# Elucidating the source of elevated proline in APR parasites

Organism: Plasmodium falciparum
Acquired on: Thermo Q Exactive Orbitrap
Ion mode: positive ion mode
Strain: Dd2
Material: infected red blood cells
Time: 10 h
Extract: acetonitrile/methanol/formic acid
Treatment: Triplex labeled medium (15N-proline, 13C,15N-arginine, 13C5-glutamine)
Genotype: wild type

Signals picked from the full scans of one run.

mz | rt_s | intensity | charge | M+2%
145.050 | 283 | 3.0e5 | - | -
258.064 | 283 | 1.4e5 | - | -
441.241 | 283 | 1.3e5 | - | -
119.035 | 283 | 1.1e5 | - | -
276.075 | 283 | 3.4e5 | - | -
97.028 | 283 | 2.8e5 | - | -
183.077 | 283 | 1.2e5 | - | -
133.101 | 283 | 1.2e5 | - | -
180.087 | 283 | 3.5e5 | - | -
223.027 | 283 | 2.4e5 | - | -
742.538 | 283 | 2.0e5 | - | -
172.133 | 283 | 1.4e5 | - | -
154.123 | 283 | 1.4e5 | - | -
109.029 | 283 | 1.1e5 | - | -
419.256 | 283 | 1.1e5 | - | -
198.177 | 283 | 1.1e5 | - | -
110.035 | 284 | 1.5e5 | - | -
714.508 | 284 | 1.5e5 | - | -
344.228 | 284 | 1.4e5 | - | -
167.034 | 284 | 1.3e5 | - | -
302.071 | 284 | 1.3e5 | - | -
226.180 | 284 | 4.5e5 | 1 | -
718.539 | 284 | 2.9e5 | - | -
118.086 | 284 | 1.7e5 | - | -
168.139 | 284 | 1.6e5 | - | -
132.102 | 284 | 1.2e5 | - | -
198.098 | 284 | 3.7e5 | - | -
74.096 | 284 | 2.2e5 | - | -
151.112 | 284 | 1.7e5 | - | -
247.097 | 284 | 1.6e5 | - | -
354.052 | 284 | 1.5e5 | - | -
740.523 | 284 | 1.2e5 | - | -
123.081 | 284 | 1.2e5 | - | -
216.096 | 284 | 2.3e5 | - | -
716.522 | 284 | 1.8e5 | - | -
136.272 | 285 | 3.0e5 | - | -
244.191 | 285 | 1.3e5 | - | -
719.542 | 285 | 1.2e5 | - | -
123.092 | 285 | 3.9e5 | - | -
119.035 | 285 | 3.4e5 | - | -
